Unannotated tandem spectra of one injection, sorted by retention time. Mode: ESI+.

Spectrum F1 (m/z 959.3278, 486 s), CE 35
<mz_array>120.0803 136.0752 147.0758 178.2853 178.2949 248.1238 288.1550 398.2015 416.2129 942.5095 954.1568 954.4759 955.0460 956.3306 957.1081 957.3313 957.6633</mz_array>
<intensity_array>73 59 23 100 26 27 42 18 55 20 24 22 23 31 41 55 33</intensity_array>

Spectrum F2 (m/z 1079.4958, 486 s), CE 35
<mz_array>120.0803 136.0752 147.0759 248.1237 270.1443 288.1548 416.2131 556.2710 702.3405 1062.5465 1072.0485 1074.6012 1076.1754 1077.0513 1077.9930</mz_array>
<intensity_array>79 67 33 50 30 93 100 29 43 28 33 45 40 30 32</intensity_array>

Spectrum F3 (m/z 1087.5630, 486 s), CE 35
<mz_array>120.0803 136.0752 147.0760 149.5952 149.6047 149.6151 149.6251 248.1235 398.2016 416.2132 417.2161 702.3402 703.3413 1081.1943 1083.1897 1083.7399 1084.4957 1084.7859 1086.0442</mz_array>
<intensity_array>43 30 35 21 38 54 37 37 20 100 26 48 20 21 24 22 50 17 28</intensity_array>

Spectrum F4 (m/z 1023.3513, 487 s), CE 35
<mz_array>120.0803 136.0753 147.0759 178.2867 248.1233 398.2034 416.2131 417.2161 702.3408 1017.9973 1019.7584 1020.2645 1020.6300 1020.8788 1021.1743 1021.4709 1021.5881 1023.3483</mz_array>
<intensity_array>45 27 40 100 37 17 88 20 26 16 24 19 22 27 30 17 20 34</intensity_array>

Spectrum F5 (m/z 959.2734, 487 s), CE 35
<mz_array>120.0803 136.0753 147.0760 178.2868 248.1236 288.1551 416.2133 556.2723 574.2825 702.3403 949.8624 952.7108</mz_array>
<intensity_array>56 44 23 100 21 34 49 25 18 18 22 19</intensity_array>

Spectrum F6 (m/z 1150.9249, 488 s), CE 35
<mz_array>120.0803 136.0753 147.0759 178.2829 178.2929 248.1235 270.1442 288.1550 398.2030 416.2136 417.2166 556.2704 702.3392 1137.1556 1142.8600 1143.1738 1144.2078 1147.1769 1147.3285 1147.6759 1147.9956 1148.6670</mz_array>
<intensity_array>48 49 28 42 64 30 23 93 23 100 22 23 29 20 21 22 25 26 29 19 21 23</intensity_array>

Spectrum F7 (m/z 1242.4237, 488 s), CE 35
<mz_array>120.0803 130.0494 136.0752 138.0294 138.0375 138.0454 138.0532 147.0759 178.2836 178.2936 248.1237 270.1443 398.2028 416.2137 417.2168 544.2729 556.2706 645.3201 702.3416 703.3458 815.4252 1236.9310 1237.4556 1239.3435 1239.6273 1239.9736 1240.4187 1240.5791</mz_array>
<intensity_array>15 10 12 9 8 9 8 26 21 17 27 10 14 100 17 10 8 9 33 9 12 15 8 13 8 9 15 12</intensity_array>

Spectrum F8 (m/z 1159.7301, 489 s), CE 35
<mz_array>120.0804 136.0752 147.0759 178.2832 178.2932 248.1236 270.1442 398.2030 416.2134 417.2155 684.3292 702.3398 1145.9271 1151.1254 1154.6592 1156.3928 1156.7859 1156.9144 1157.1208 1157.6738 1159.7307</mz_array>
<intensity_array>22 17 20 37 40 32 11 15 100 14 11 29 11 12 11 34 16 13 12 11 56</intensity_array>

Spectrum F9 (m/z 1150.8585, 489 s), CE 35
<mz_array>120.0803 136.0752 147.0760 178.2914 248.1239 270.1443 288.1551 416.2133 417.2160 702.3414 1142.1277 1146.2533 1146.4729 1146.6481 1147.9980 1148.1193 1148.2566 1148.5303 1148.9771 1149.2603</mz_array>
<intensity_array>51 39 31 72 32 21 89 100 22 38 30 26 29 34 32 20 26 32 27 51</intensity_array>

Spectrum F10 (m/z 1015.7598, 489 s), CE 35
<mz_array>120.0804 136.0752 147.0760 248.1237 270.1444 288.1550 416.2135 574.2820 702.3401 1012.1860 1012.7913 1013.0797 1013.6924 1015.7626</mz_array>
<intensity_array>100 81 30 40 28 96 100 34 38 27 25 26 26 89</intensity_array>

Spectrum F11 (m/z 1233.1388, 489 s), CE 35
<mz_array>120.0803 136.0752 137.0132 137.0210 137.0289 137.0370 137.0447 147.0760 169.0966 178.2890 248.1234 270.1439 288.1550 398.2023 416.2133 417.2163 556.2701 702.3405 1226.0420 1228.0577 1228.9185 1229.2922 1229.8363 1230.1453</mz_array>
<intensity_array>30 27 12 18 17 14 12 25 20 88 34 25 80 13 100 22 14 17 13 16 14 16 24 32</intensity_array>

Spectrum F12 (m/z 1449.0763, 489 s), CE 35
<mz_array>147.0760 149.6043 149.6146 149.6249 160.9882 160.9975 161.0067 161.0159 161.0251 161.0343 161.0435 161.0528 161.0620 161.0713 248.1237 270.1442 398.2030 416.2138 417.2169 702.3423 815.4268 1437.1073 1441.6698 1442.6482 1443.0692 1443.2534 1443.5249 1444.0527 1444.3000 1444.4598 1444.6755 1445.3278 1445.6570 1445.9230 1446.5219 1449.0946</mz_array>
<intensity_array>12 8 11 8 7 9 15 19 19 19 17 13 12 7 26 10 16 100 20 13 9 10 7 10 8 14 7 9 9 8 8 15 11 13 9 91</intensity_array>

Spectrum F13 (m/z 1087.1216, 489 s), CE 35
<mz_array>120.0802 130.0494 136.0753 147.0759 178.2826 178.2926 248.1234 398.2022 416.2131 417.2157 702.3401 1021.3987 1080.3665 1080.9330 1082.2408 1083.2135 1083.6090 1083.9994 1084.3662 1084.6349 1084.8114 1087.1235</mz_array>
<intensity_array>33 14 30 33 27 45 32 15 100 18 42 15 17 21 24 16 28 20 16 23 14 93</intensity_array>

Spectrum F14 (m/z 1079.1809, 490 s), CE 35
<mz_array>120.0803 136.0752 147.0760 169.0966 178.2840 178.2941 248.1239 288.1552 416.2134 556.2716 702.3398 1068.9331 1074.7017 1076.9952</mz_array>
<intensity_array>43 61 28 27 75 48 32 74 100 24 32 27 29 24</intensity_array>

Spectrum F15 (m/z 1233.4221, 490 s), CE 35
<mz_array>120.0803 136.0752 137.0211 147.0759 169.0964 178.2847 178.2946 248.1233 270.1441 288.1551 416.2129 702.3395 1224.6343 1225.2861 1226.7675 1227.7081 1227.8693 1228.1270 1228.8646 1228.9497 1229.8474 1230.4150 1230.7670</mz_array>
<intensity_array>33 25 18 29 23 65 25 32 29 87 100 22 25 18 19 32 18 27 17 19 36 26 46</intensity_array>

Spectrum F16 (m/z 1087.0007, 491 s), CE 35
<mz_array>120.0803 130.0494 136.0753 147.0759 178.2902 248.1234 398.2031 416.2132 417.2169 702.3395 703.3421 1080.8176 1081.5278 1082.2577 1083.4950 1084.4923 1084.7493 1085.1896</mz_array>
<intensity_array>31 13 28 35 13 43 17 100 14 34 13 17 19 23 30 21 20 34</intensity_array>

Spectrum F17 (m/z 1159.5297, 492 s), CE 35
<mz_array>120.0803 130.0494 136.0752 147.0759 149.6031 149.6135 149.6234 248.1236 270.1441 398.2032 416.2138 417.2163 645.3204 684.3304 702.3413 703.3428 815.4271 944.4652 1101.2793 1153.3857 1153.5276 1154.8141 1156.2274 1156.5343 1156.9435</mz_array>
<intensity_array>21 12 22 26 13 18 14 36 9 19 100 21 9 12 27 12 12 13 11 12 10 10 12 20 9</intensity_array>

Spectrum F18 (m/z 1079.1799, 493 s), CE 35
<mz_array>120.0804 130.0495 136.0753 147.0760 169.0968 178.2898 248.1235 270.1440 288.1550 398.2031 416.2136 417.2168 556.2724 574.2826 702.3409 1071.7832 1072.0488 1073.7657 1074.4968 1075.2908 1075.5421 1076.0608 1077.3136</mz_array>
<intensity_array>64 20 56 32 24 24 32 35 98 26 100 26 23 28 35 23 24 21 23 27 21 23 24</intensity_array>

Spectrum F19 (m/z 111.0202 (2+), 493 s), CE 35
<mz_array>42.0337 43.0177 55.0540 75.9351 79.4976 88.0040 88.5029 97.0092 97.5081 100.0108 115.9637 116.9616 134.9721 178.2830 178.2930</mz_array>
<intensity_array>24 14 6 9 14 12 100 4 6 19 8 45 5 4 5</intensity_array>

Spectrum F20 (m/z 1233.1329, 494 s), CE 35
<mz_array>120.0804 136.0753 137.0133 137.0211 137.0290 137.0370 147.0761 169.0967 178.2821 178.2919 248.1236 270.1445 288.1551 398.2029 416.2136 417.2169 702.3403 1222.8679 1225.3660 1227.8390 1230.0507 1230.3340 1231.1392 1233.1298</mz_array>
<intensity_array>22 14 13 14 10 10 17 12 13 34 24 20 59 11 69 14 17 10 15 14 19 12 10 100</intensity_array>

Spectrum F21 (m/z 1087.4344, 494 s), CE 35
<mz_array>120.0803 130.0495 136.0752 147.0760 178.2814 178.2911 248.1236 270.1443 398.2023 416.2133 417.2159 702.3398 1046.2646 1083.4323 1084.3584 1084.8076 1085.0842 1085.8546</mz_array>
<intensity_array>34 18 28 39 13 65 35 16 15 100 20 40 13 22 14 15 25 20</intensity_array>

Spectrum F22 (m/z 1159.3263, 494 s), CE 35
<mz_array>120.0803 130.0494 136.0752 147.0760 178.2895 248.1237 398.2025 416.2133 417.2166 702.3405 815.4233 944.4696 1148.5333 1152.8727 1154.8228 1155.2563 1155.7015 1156.2511 1156.6444 1157.1941</mz_array>
<intensity_array>24 16 21 35 36 30 20 100 20 30 15 16 17 15 16 13 16 16 16 16</intensity_array>

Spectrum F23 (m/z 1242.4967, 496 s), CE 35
<mz_array>120.0802 138.0374 138.0456 147.0759 178.2857 248.1236 270.1444 398.2029 416.2138 417.2163 702.3422 703.3445 815.4237 944.4659 1226.9421 1234.7196 1235.0052 1235.8513 1237.4404 1238.5035 1238.7057 1238.9802 1239.5127 1240.8258</mz_array>
<intensity_array>14 11 11 29 39 32 11 12 100 19 30 11 12 12 10 17 11 13 13 13 11 11 13 13</intensity_array>

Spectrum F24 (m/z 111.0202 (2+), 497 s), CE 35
<mz_array>42.0337 43.0177 55.0540 75.9351 88.5029 93.9456 97.0092 97.5081 100.0108 115.9637 116.9616 133.9742 134.9720</mz_array>
<intensity_array>31 17 7 9 100 5 13 32 50 9 50 4 18</intensity_array>

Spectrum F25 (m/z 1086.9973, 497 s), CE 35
<mz_array>120.0803 136.0752 147.0760 248.1235 398.2023 416.2131 417.2163 702.3397 944.4695 1065.9788 1067.7843 1078.0533 1081.2943 1082.6038 1083.3970 1083.6774 1084.2197</mz_array>
<intensity_array>32 31 44 26 17 100 21 32 16 15 22 16 19 24 15 21 26</intensity_array>

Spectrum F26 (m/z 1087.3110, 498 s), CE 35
<mz_array>120.0804 130.0494 136.0752 147.0760 178.2881 248.1234 398.2028 416.2135 417.2162 702.3407 815.4236 1068.6311 1074.0768 1081.1760 1083.4224 1084.3540 1084.6141 1084.8745 1085.1940 1085.4395</mz_array>
<intensity_array>36 15 31 33 84 37 21 100 23 37 16 18 25 19 32 31 23 26 15 14</intensity_array>

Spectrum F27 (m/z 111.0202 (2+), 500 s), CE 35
<mz_array>42.0337 43.0177 55.0540 75.9351 88.5029 93.9456 97.0092 97.5082 100.0109 115.9637 116.9616 134.9721 157.9880</mz_array>
<intensity_array>28 11 4 10 100 4 11 31 45 7 47 18 4</intensity_array>

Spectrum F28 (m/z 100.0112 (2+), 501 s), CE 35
<mz_array>41.0385 43.0177 44.0129 44.0211 44.0494 49.6901 50.0620 55.0176 55.0540 56.0493 57.0572 58.0285 58.0649 59.0309 68.9944 69.0333 72.0441 72.0807 74.3134 81.0695 82.0284 82.0649 83.0124 83.0853 96.5662 149.5616 149.5801 149.5887 149.5978 149.6074 149.6178 149.6275 149.6372 149.6460 149.6541 178.2899</mz_array>
<intensity_array>14 73 48 15 14 13 12 46 62 31 15 79 26 21 25 18 52 14 13 13 26 22 21 20 15 13 22 23 53 91 100 58 24 25 14 19</intensity_array>

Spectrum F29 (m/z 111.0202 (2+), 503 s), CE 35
<mz_array>42.0337 43.0177 55.0540 75.9351 88.5029 93.9456 97.0092 97.5081 100.0108 115.9637 116.9615 134.9720 157.9880</mz_array>
<intensity_array>30 11 5 11 100 5 9 41 54 7 51 24 7</intensity_array>

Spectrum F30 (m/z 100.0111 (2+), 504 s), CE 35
<mz_array>43.0177 44.0129 44.0211 44.0493 46.7769 50.3658 52.7784 55.0176 55.0540 56.0493 58.0285 58.0649 58.5247 59.0490 65.8750 68.9943 69.0334 72.0443 72.0806 74.9907 75.2343 81.0697 82.0285 82.0650 83.0123 83.0854 95.2781 109.2381 120.0340 122.2545 129.8985 134.9633 141.2380 178.2850 178.2915 198.3096</mz_array>
<intensity_array>100 49 23 21 12 10 10 43 62 34 51 34 10 13 12 14 14 23 18 10 13 13 17 20 14 18 11 11 12 12 11 10 10 14 14 11</intensity_array>

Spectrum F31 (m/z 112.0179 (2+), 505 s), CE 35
<mz_array>42.0337 75.9351 79.4976 88.5029 89.0045 97.5081 100.0108 116.9616 134.9720</mz_array>
<intensity_array>19 9 14 100 4 7 20 49 6</intensity_array>

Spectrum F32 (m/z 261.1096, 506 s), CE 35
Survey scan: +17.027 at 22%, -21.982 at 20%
<mz_array>65.0760 67.0540 75.9017 79.0714 81.0696 91.1161 95.0853 133.0268 134.9441 140.1098 233.9733 238.0270 261.1096</mz_array>
<intensity_array>27 28 23 27 35 30 32 29 27 26 26 26 100</intensity_array>

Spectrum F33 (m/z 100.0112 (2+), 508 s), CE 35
<mz_array>41.0385 42.0338 42.5349 43.0177 44.0129 44.0211 44.0494 44.8951 50.7255 52.9878 53.8602 54.8203 55.0176 55.0540 56.0492 58.0285 58.0650 59.0309 64.5936 69.0335 72.0441 72.0805 74.6792 77.0415 83.0127 83.0853 88.5607 98.3453 109.0968 115.5822 130.8490 132.8522 137.8421 150.8977 166.8559 178.2860</mz_array>
<intensity_array>18 15 16 72 60 16 31 14 18 15 13 14 48 100 40 66 26 18 13 14 60 25 17 21 23 23 16 14 13 14 13 14 17 15 14 24</intensity_array>

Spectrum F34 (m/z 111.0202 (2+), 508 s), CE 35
<mz_array>42.0337 43.0177 75.9351 79.4976 88.0040 88.5029 97.5081 100.0109 115.9637 116.9616 134.9720</mz_array>
<intensity_array>19 7 9 7 6 100 8 22 5 44 6</intensity_array>

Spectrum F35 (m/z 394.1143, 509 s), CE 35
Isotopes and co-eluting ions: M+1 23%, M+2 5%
<mz_array>82.0397 127.0351 128.0381 156.0351 169.0424 171.0583 172.0615 192.0119 224.0622 225.0653 308.0733 326.0844</mz_array>
<intensity_array>4 9 6 9 6 100 56 4 9 9 9 19</intensity_array>

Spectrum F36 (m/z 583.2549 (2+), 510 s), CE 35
<mz_array>297.1231 299.1388 583.2540</mz_array>
<intensity_array>51 4 100</intensity_array>

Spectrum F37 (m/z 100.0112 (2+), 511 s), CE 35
<mz_array>41.0385 42.0336 43.0177 44.0129 44.0211 44.0494 48.6798 49.1279 50.5905 55.0176 55.0540 56.0494 58.0285 58.0650 66.0008 69.7770 71.3426 72.0441 72.0805 77.0415 82.0286 82.0646 83.0126 83.0853 89.6895 90.0775 91.7695 107.8611 178.2879</mz_array>
<intensity_array>30 20 100 60 30 23 13 13 14 46 84 33 89 17 13 16 16 58 26 18 18 21 32 20 13 13 15 15 30</intensity_array>

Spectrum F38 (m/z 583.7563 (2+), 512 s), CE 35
<mz_array>297.1233 298.1266 299.1388</mz_array>
<intensity_array>100 17 8</intensity_array>

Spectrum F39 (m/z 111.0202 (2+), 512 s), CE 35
<mz_array>42.0337 43.0177 75.9351 79.4976 88.0040 88.5029 97.5081 100.0108 116.9616 134.9722</mz_array>
<intensity_array>18 6 9 8 5 100 9 20 49 6</intensity_array>

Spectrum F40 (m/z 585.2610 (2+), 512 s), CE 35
<mz_array>100.8941 106.2301 114.4242 127.7559 136.1649 143.5624 150.1353 155.4213 155.4333 178.2901 178.3387 179.6127 193.2920 209.2568 225.1658 226.3498 235.5840 297.1234 298.1275 470.3560 585.2608 653.0067 743.5247</mz_array>
<intensity_array>8 8 8 9 11 10 10 11 11 31 11 15 14 13 13 12 13 34 19 14 100 15 18</intensity_array>

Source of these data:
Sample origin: Homo sapiens
Instrument: Thermo Orbitrap Fusion Lumos Tribrid
Study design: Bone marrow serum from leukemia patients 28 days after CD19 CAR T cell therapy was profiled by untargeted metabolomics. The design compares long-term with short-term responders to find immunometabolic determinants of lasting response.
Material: bone marrow serum
Clinical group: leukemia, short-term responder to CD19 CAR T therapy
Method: reversed-phase positive
Treatment: CD19 CAR T cell therapy
Time: day 28 after CAR T infusion
Dataset: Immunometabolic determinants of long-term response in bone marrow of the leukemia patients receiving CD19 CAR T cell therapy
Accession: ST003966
